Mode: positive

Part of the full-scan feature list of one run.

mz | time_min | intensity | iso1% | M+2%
284.176 | 17.00 | 6.2e1 | - | -
240.226 | 17.00 | 5.0e1 | - | -
376.298 | 17.00 | 4.0e1 | - | -
342.411 | 17.00 | 3.9e1 | - | -
629.531 | 17.00 | 3.0e1 | - | -
555.542 | 17.00 | 1.4e1 | - | -
1274.813 | 17.01 | 4.5e1 | 70 | -
390.282 | 17.01 | 3.5e1 | - | -
619.553 | 17.01 | 2.8e1 | - | -
341.360 | 17.01 | 7.7e1 | - | -
649.601 | 17.01 | 7.1e1 | - | -
632.556 | 17.01 | 5.0e1 | - | -
571.454 | 17.01 | 2.8e1 | - | -
586.487 | 17.01 | 2.7e1 | - | -
627.502 | 17.01 | 2.6e1 | - | -
976.468 | 17.01 | 2.4e1 | - | -
149.025 | 17.01 | 1.4e1 | - | -
1066.461 | 17.02 | 4.3e1 | - | -
935.449 | 17.02 | 3.7e1 | - | -
928.481 | 17.02 | 3.6e1 | - | -
1127.412 | 17.02 | 2.8e1 | - | -
821.461 | 17.02 | 2.7e1 | - | -
575.374 | 17.02 | 2.3e1 | - | -
1024.564 | 17.02 | 1.9e1 | - | -
582.558 | 17.03 | 6.8e1 | - | -
1066.487 | 17.03 | 4.2e1 | - | -
536.484 | 17.03 | 4.1e1 | - | -
625.489 | 17.03 | 3.0e1 | - | -
779.430 | 17.03 | 2.8e1 | - | -
685.591 | 17.03 | 2.3e1 | - | -
562.491 | 17.04 | 5.1e1 | - | -
508.445 | 17.04 | 2.8e1 | - | -
687.624 | 17.04 | 2.8e1 | - | -
528.511 | 17.04 | 2.1e1 | - | -
650.600 | 17.05 | 7.4e1 | - | -
630.551 | 17.05 | 6.0e1 | - | -
602.518 | 17.05 | 5.3e1 | - | -
1028.486 | 17.05 | 5.3e1 | - | -
688.613 | 17.05 | 4.6e1 | - | -
686.604 | 17.05 | 3.9e1 | - | -
512.481 | 17.05 | 3.9e1 | - | -
102.133 | 17.05 | 3.3e1 | - | -
537.484 | 17.05 | 2.8e1 | - | -
585.476 | 17.05 | 2.5e1 | - | -
742.648 | 17.05 | 2.4e1 | - | -
506.432 | 17.05 | 2.3e1 | - | -
887.396 | 17.05 | 2.1e1 | - | -
401.915 | 17.05 | 2.0e1 | - | -
624.586 | 17.06 | 7.1e1 | - | -
568.540 | 17.06 | 7.0e1 | - | -
894.407 | 17.06 | 6.2e1 | - | -
664.612 | 17.06 | 5.8e1 | - | -
688.626 | 17.06 | 5.3e1 | - | -
567.525 | 17.06 | 4.7e1 | - | -
704.650 | 17.06 | 4.2e1 | - | -
561.483 | 17.06 | 3.4e1 | - | -
525.476 | 17.06 | 2.3e1 | - | -
554.524 | 17.07 | 6.4e1 | - | -
621.566 | 17.07 | 5.2e1 | - | -
581.537 | 17.07 | 5.0e1 | - | -
623.582 | 17.07 | 4.0e1 | - | -
656.571 | 17.07 | 3.9e1 | - | -
684.587 | 17.07 | 2.3e1 | - | -
527.493 | 17.07 | 1.8e1 | - | -
582.547 | 17.07 | 7.0e1 | - | -
579.520 | 17.07 | 5.8e1 | - | -
525.485 | 17.07 | 3.3e1 | - | -
182.192 | 17.07 | 2.9e1 | - | -
859.538 | 17.07 | 2.6e1 | - | -
598.590 | 17.07 | 2.5e1 | - | -
521.450 | 17.07 | 2.4e1 | - | -
494.435 | 17.07 | 2.4e1 | - | -
511.464 | 17.07 | 2.2e1 | - | -
726.601 | 17.07 | 2.2e1 | - | -
867.369 | 17.07 | 2.1e1 | - | -
275.155 | 17.07 | 1.7e1 | - | -
576.505 | 17.08 | 6.7e1 | - | -
648.586 | 17.08 | 6.5e1 | - | -
616.533 | 17.08 | 6.1e1 | - | -
526.500 | 17.08 | 4.5e1 | - | -
637.592 | 17.08 | 4.5e1 | - | -
551.489 | 17.08 | 4.4e1 | - | -
708.674 | 17.08 | 2.9e1 | - | -
510.479 | 17.08 | 2.8e1 | - | -
691.638 | 17.08 | 2.7e1 | - | -
888.441 | 17.08 | 2.6e1 | - | -
612.596 | 17.08 | 2.5e1 | - | -
737.462 | 17.08 | 1.5e1 | - | -
636.598 | 17.09 | 7.9e1 | - | -
552.509 | 17.09 | 7.8e1 | - | -
420.305 | 17.09 | 6.0e1 | - | -
534.467 | 17.09 | 4.8e1 | - | -
549.470 | 17.09 | 4.2e1 | - | -
601.513 | 17.09 | 3.7e1 | - | -
675.613 | 17.09 | 3.3e1 | - | -
570.547 | 17.09 | 3.0e1 | - | -
665.631 | 17.09 | 2.5e1 | - | -
523.466 | 17.09 | 2.4e1 | - | -
468.428 | 17.09 | 2.4e1 | - | -
747.473 | 17.10 | 5.4e1 | - | -
631.553 | 17.10 | 4.1e1 | - | -
589.513 | 17.10 | 4.1e1 | - | -
706.651 | 17.10 | 3.8e1 | - | -
661.597 | 17.10 | 3.6e1 | - | -
657.562 | 17.10 | 2.8e1 | - | -
507.445 | 17.10 | 2.1e1 | - | -
102.092 | 17.10 | 2.0e1 | - | -
530.805 | 17.10 | 1.5e1 | - | -
568.544 | 17.11 | 6.9e1 | - | -
687.404 | 17.11 | 5.5e1 | - | -
652.627 | 17.11 | 5.3e1 | - | -
633.576 | 17.11 | 4.5e1 | - | -
626.543 | 17.11 | 4.1e1 | - | -
561.477 | 17.11 | 3.7e1 | - | -
649.590 | 17.11 | 3.6e1 | - | -
663.611 | 17.11 | 3.3e1 | - | -
537.472 | 17.11 | 2.5e1 | - | -
701.622 | 17.11 | 2.0e1 | - | -
576.515 | 17.12 | 6.7e1 | - | -
624.599 | 17.12 | 6.1e1 | - | -
752.477 | 17.12 | 6.0e1 | - | -
609.562 | 17.12 | 5.6e1 | - | -
589.500 | 17.12 | 4.1e1 | - | -
619.537 | 17.12 | 4.0e1 | - | -
553.513 | 17.12 | 3.7e1 | - | -
547.453 | 17.12 | 2.5e1 | - | -
103.960 | 17.12 | 1.6e1 | - | -
365.866 | 17.12 | 1.6e1 | - | -
603.506 | 17.12 | 4.4e1 | - | -
736.488 | 17.12 | 3.1e1 | - | -
627.499 | 17.12 | 2.6e1 | - | -
547.463 | 17.12 | 2.5e1 | - | -
682.553 | 17.12 | 2.1e1 | - | -
621.581 | 17.13 | 4.7e1 | - | -
510.468 | 17.13 | 3.7e1 | - | -
670.579 | 17.13 | 3.3e1 | - | -
586.485 | 17.13 | 2.9e1 | - | -
555.531 | 17.13 | 2.8e1 | - | -
533.452 | 17.13 | 2.1e1 | - | -
485.321 | 17.13 | 2.0e1 | - | -
103.963 | 17.13 | 1.8e1 | - | -
616.540 | 17.14 | 5.8e1 | - | -
615.508 | 17.14 | 3.4e1 | - | -
146.984 | 17.14 | 2.9e1 | - | -
102.135 | 17.14 | 2.9e1 | - | -
575.369 | 17.14 | 2.0e1 | - | -
758.693 | 17.14 | 2.0e1 | - | -
597.568 | 17.15 | 3.9e1 | - | -
575.487 | 17.15 | 3.7e1 | - | -
570.562 | 17.15 | 2.8e1 | - | -
602.519 | 17.16 | 5.9e1 | - | -
581.540 | 17.16 | 5.8e1 | - | -
273.157 | 17.16 | 4.7e1 | - | -
684.163 | 17.16 | 4.5e1 | - | -
619.559 | 17.16 | 4.0e1 | - | -
587.480 | 17.16 | 3.5e1 | - | -
520.456 | 17.16 | 3.4e1 | - | -
691.616 | 17.16 | 2.9e1 | - | -
498.463 | 17.16 | 2.8e1 | - | -
827.344 | 17.16 | 2.1e1 | - | -
688.616 | 17.17 | 6.8e1 | - | -
674.602 | 17.17 | 6.4e1 | - | -
536.484 | 17.17 | 5.9e1 | - | -
567.524 | 17.17 | 5.7e1 | - | -
512.485 | 17.17 | 4.6e1 | - | -
129.991 | 17.17 | 4.4e1 | - | -
684.590 | 17.17 | 4.1e1 | - | -
685.145 | 17.17 | 3.6e1 | - | -
659.582 | 17.17 | 2.8e1 | - | -
585.468 | 17.17 | 2.4e1 | - | -
689.114 | 17.17 | 1.6e1 | - | -
839.571 | 17.17 | 1.4e1 | - | -
692.658 | 17.17 | 4.8e1 | - | -
430.895 | 17.17 | 4.6e1 | - | -
584.564 | 17.17 | 3.5e1 | - | -
569.541 | 17.17 | 3.4e1 | - | -
859.540 | 17.17 | 3.1e1 | - | -
401.916 | 17.17 | 2.7e1 | - | -
562.502 | 17.18 | 6.1e1 | - | -
603.517 | 17.18 | 5.6e1 | - | -
614.510 | 17.18 | 5.5e1 | - | -
617.531 | 17.18 | 4.8e1 | - | -
399.302 | 17.18 | 3.4e1 | - | -
714.619 | 17.18 | 2.9e1 | - | -
732.675 | 17.18 | 2.8e1 | - | -
742.654 | 17.18 | 2.8e1 | - | -
506.425 | 17.18 | 2.6e1 | - | -
744.709 | 17.18 | 2.5e1 | - | -
480.422 | 17.18 | 1.8e1 | - | -
656.560 | 17.19 | 4.9e1 | - | -
508.452 | 17.19 | 4.3e1 | - | -
597.558 | 17.19 | 3.7e1 | - | -
613.498 | 17.19 | 3.2e1 | - | -
326.864 | 17.19 | 2.3e1 | - | -
527.505 | 17.19 | 2.3e1 | - | -
559.337 | 17.19 | 1.8e1 | - | -
646.570 | 17.20 | 7.2e1 | - | -
576.513 | 17.20 | 6.8e1 | - | -
540.511 | 17.20 | 6.3e1 | - | -
574.488 | 17.20 | 5.3e1 | - | -
672.584 | 17.20 | 5.2e1 | - | -
642.549 | 17.20 | 4.4e1 | - | -
551.493 | 17.20 | 4.2e1 | - | -
427.280 | 17.20 | 2.5e1 | - | -
532.454 | 17.20 | 2.2e1 | - | -
420.294 | 17.21 | 3.5e1 | - | -
589.523 | 17.21 | 3.4e1 | - | -
689.634 | 17.21 | 3.4e1 | - | -
667.634 | 17.21 | 2.5e1 | - | -
498.861 | 17.21 | 2.0e1 | - | -
519.430 | 17.21 | 1.9e1 | - | -
550.495 | 17.22 | 6.9e1 | - | -
144.985 | 17.22 | 5.5e1 | - | -
686.598 | 17.22 | 4.9e1 | - | -
611.588 | 17.22 | 4.2e1 | - | -
665.627 | 17.22 | 3.8e1 | - | -
549.475 | 17.22 | 3.4e1 | - | -
469.897 | 17.22 | 3.1e1 | - | -
511.465 | 17.22 | 2.4e1 | - | -
731.664 | 17.22 | 2.2e1 | - | -
685.579 | 17.22 | 2.1e1 | - | -
186.149 | 17.22 | 1.8e1 | - | -
585.561 | 17.22 | 1.8e1 | - | -
513.487 | 17.22 | 1.7e1 | - | -
503.396 | 17.22 | 1.3e1 | - | -
616.528 | 17.23 | 6.4e1 | - | -
430.889 | 17.23 | 4.7e1 | - | -
553.508 | 17.23 | 4.6e1 | - | -
718.658 | 17.23 | 4.2e1 | - | -
601.511 | 17.23 | 3.9e1 | - | -
496.453 | 17.23 | 3.1e1 | - | -
304.966 | 17.23 | 2.9e1 | - | -
732.669 | 17.23 | 2.9e1 | - | -
638.590 | 17.23 | 6.9e1 | - | -
537.483 | 17.23 | 3.3e1 | - | -
478.398 | 17.23 | 1.5e1 | - | -
716.641 | 17.24 | 4.4e1 | - | -
229.136 | 17.24 | 3.3e1 | - | -
570.434 | 17.24 | 2.7e1 | - | -
359.212 | 17.24 | 1.5e1 | - | -
822.487 | 17.25 | 4.9e1 | - | -
549.482 | 17.25 | 4.6e1 | - | -
586.491 | 17.25 | 3.9e1 | - | -
362.907 | 17.25 | 3.4e1 | - | -
494.428 | 17.25 | 2.8e1 | - | -
146.986 | 17.25 | 2.6e1 | - | -
558.453 | 17.25 | 2.6e1 | - | -
602.511 | 17.26 | 5.3e1 | - | -
700.610 | 17.26 | 4.5e1 | - | -
532.435 | 17.26 | 3.4e1 | - | -
586.482 | 17.26 | 3.3e1 | - | -
401.920 | 17.26 | 3.0e1 | - | -
746.693 | 17.26 | 2.0e1 | - | -
658.566 | 17.27 | 6.5e1 | - | -
692.645 | 17.27 | 5.8e1 | - | -
579.518 | 17.27 | 5.7e1 | - | -
588.503 | 17.27 | 5.5e1 | - | -
603.524 | 17.27 | 4.5e1 | - | -
707.645 | 17.27 | 2.5e1 | - | -
544.435 | 17.27 | 2.1e1 | - | -
665.484 | 17.27 | 1.9e1 | - | -
644.562 | 17.28 | 6.7e1 | - | -
672.598 | 17.28 | 6.2e1 | - | -
413.254 | 17.28 | 4.6e1 | - | -
702.641 | 17.28 | 4.2e1 | - | -
677.621 | 17.28 | 3.8e1 | - | -
569.546 | 17.28 | 3.4e1 | - | -
684.601 | 17.28 | 3.3e1 | - | -
498.472 | 17.28 | 3.1e1 | - | -
521.447 | 17.28 | 2.6e1 | - | -
527.392 | 17.28 | 1.3e1 | - | -
553.519 | 17.28 | 3.8e1 | - | -
545.444 | 17.28 | 2.9e1 | - | -
639.503 | 17.28 | 2.0e1 | - | -
715.651 | 17.28 | 2.0e1 | - | -
536.483 | 17.29 | 6.0e1 | - | -
593.533 | 17.29 | 5.7e1 | - | -
129.990 | 17.29 | 4.2e1 | - | -
589.506 | 17.29 | 3.8e1 | - | -
626.598 | 17.29 | 3.3e1 | - | -
533.439 | 17.29 | 2.6e1 | - | -
575.364 | 17.29 | 2.4e1 | - | -
102.099 | 17.29 | 1.8e1 | - | -
236.975 | 17.29 | 1.5e1 | - | -
548.477 | 17.30 | 6.1e1 | - | -
524.486 | 17.30 | 5.3e1 | - | -
635.581 | 17.30 | 5.1e1 | - | -
560.483 | 17.30 | 4.1e1 | - | -
575.491 | 17.30 | 3.9e1 | - | -
726.614 | 17.30 | 2.3e1 | - | -
537.877 | 17.30 | 2.2e1 | - | -
616.535 | 17.31 | 7.2e1 | - | -
678.647 | 17.31 | 4.9e1 | - | -
273.154 | 17.31 | 4.6e1 | - | -
775.485 | 17.31 | 3.7e1 | - | -
587.485 | 17.31 | 3.4e1 | - | -
598.592 | 17.31 | 2.9e1 | - | -
457.308 | 17.31 | 2.8e1 | - | -
523.465 | 17.31 | 2.4e1 | - | -
486.475 | 17.31 | 1.5e1 | - | -
619.546 | 17.32 | 5.0e1 | - | -
399.289 | 17.32 | 4.1e1 | - | -
537.480 | 17.32 | 3.7e1 | - | -
443.311 | 17.33 | 3.8e1 | - | -
496.454 | 17.33 | 3.7e1 | - | -
541.519 | 17.33 | 3.4e1 | - | -
102.132 | 17.33 | 2.9e1 | - | -
559.467 | 17.33 | 2.8e1 | - | -
566.858 | 17.33 | 1.9e1 | - | -
492.414 | 17.33 | 1.4e1 | - | -
662.608 | 17.34 | 7.5e1 | - | -
623.573 | 17.34 | 5.0e1 | - | -
469.896 | 17.34 | 3.3e1 | - | -
544.452 | 17.34 | 2.0e1 | - | -
509.449 | 17.34 | 1.9e1 | - | -
103.964 | 17.34 | 1.7e1 | - | -
609.580 | 17.34 | 5.3e1 | - | -
583.556 | 17.34 | 4.5e1 | - | -
628.536 | 17.34 | 4.4e1 | - | -
561.466 | 17.34 | 3.8e1 | - | -
215.121 | 17.34 | 3.0e1 | - | -
728.654 | 17.34 | 2.9e1 | - | -
259.143 | 17.34 | 1.3e1 | - | -
229.132 | 17.35 | 3.4e1 | - | -
442.275 | 17.35 | 3.1e1 | - | -
960.497 | 17.35 | 2.9e1 | - | -
571.450 | 17.35 | 2.7e1 | - | -
703.620 | 17.35 | 2.6e1 | - | -
619.393 | 17.35 | 1.9e1 | - | -
697.593 | 17.35 | 1.8e1 | - | -
564.509 | 17.36 | 7.6e1 | - | -
595.555 | 17.36 | 6.4e1 | - | -
691.635 | 17.36 | 4.4e1 | - | -
526.502 | 17.36 | 4.1e1 | - | -
686.608 | 17.36 | 3.8e1 | - | -
547.454 | 17.36 | 3.4e1 | - | -
693.632 | 17.36 | 3.2e1 | - | -
304.961 | 17.36 | 3.1e1 | - | -
577.504 | 17.37 | 5.2e1 | - | -
129.992 | 17.37 | 5.0e1 | - | -
611.591 | 17.37 | 4.6e1 | - | -
601.499 | 17.37 | 4.2e1 | - | -
572.477 | 17.37 | 3.5e1 | - | -
524.482 | 17.38 | 5.7e1 | 48 | -
455.289 | 17.38 | 4.9e1 | - | -
629.531 | 17.38 | 4.1e1 | - | -
413.250 | 17.38 | 3.8e1 | - | -
468.435 | 17.38 | 1.6e1 | - | -
676.617 | 17.39 | 7.0e1 | - | -
536.483 | 17.39 | 5.4e1 | - | -
600.499 | 17.39 | 4.5e1 | - | -
645.561 | 17.39 | 3.9e1 | - | -
684.584 | 17.39 | 3.6e1 | - | -
533.437 | 17.39 | 3.1e1 | - | -
695.681 | 17.39 | 1.5e1 | - | -
273.158 | 17.39 | 5.1e1 | - | -
633.560 | 17.39 | 4.1e1 | - | -
665.637 | 17.39 | 3.5e1 | - | -
546.461 | 17.39 | 3.4e1 | - | -
549.485 | 17.39 | 3.1e1 | - | -
564.519 | 17.40 | 7.4e1 | - | -
660.586 | 17.40 | 6.5e1 | - | -
588.512 | 17.40 | 5.6e1 | - | -
597.561 | 17.40 | 4.8e1 | - | -
670.578 | 17.40 | 3.7e1 | - | -
598.575 | 17.40 | 3.0e1 | - | -
539.504 | 17.41 | 4.2e1 | - | -
718.643 | 17.41 | 3.9e1 | - | -
688.602 | 17.42 | 5.3e1 | - | -
495.446 | 17.42 | 1.6e1 | - | -
678.621 | 17.43 | 7.1e1 | - | -
1221.640 | 17.43 | 5.4e1 | - | -
574.493 | 17.43 | 5.0e1 | - | -
725.360 | 17.43 | 4.3e1 | - | -
535.464 | 17.43 | 3.1e1 | - | -
705.653 | 17.43 | 2.3e1 | - | -
102.096 | 17.43 | 2.2e1 | - | -
1022.550 | 17.44 | 7.4e1 | - | -
522.465 | 17.44 | 4.2e1 | - | -
934.422 | 17.44 | 2.6e1 | - | -
523.467 | 17.44 | 2.3e1 | - | -
760.344 | 17.44 | 1.8e1 | - | -
550.494 | 17.45 | 7.0e1 | - | -
615.514 | 17.45 | 4.6e1 | - | -
563.495 | 17.45 | 4.5e1 | - | -
661.593 | 17.45 | 3.6e1 | - | -
512.489 | 17.45 | 3.4e1 | - | -
767.458 | 17.45 | 2.8e1 | - | -
519.435 | 17.45 | 2.1e1 | - | -
540.515 | 17.45 | 6.1e1 | - | -
633.570 | 17.45 | 5.0e1 | - | -
532.437 | 17.45 | 3.2e1 | - | -
504.430 | 17.45 | 2.0e1 | - | -
713.595 | 17.45 | 1.8e1 | - | -
103.962 | 17.45 | 1.5e1 | - | -
674.604 | 17.46 | 5.8e1 | - | -
441.273 | 17.46 | 5.4e1 | - | -
555.536 | 17.46 | 3.6e1 | - | -
689.474 | 17.46 | 2.2e1 | - | -
484.465 | 17.46 | 2.1e1 | - | -
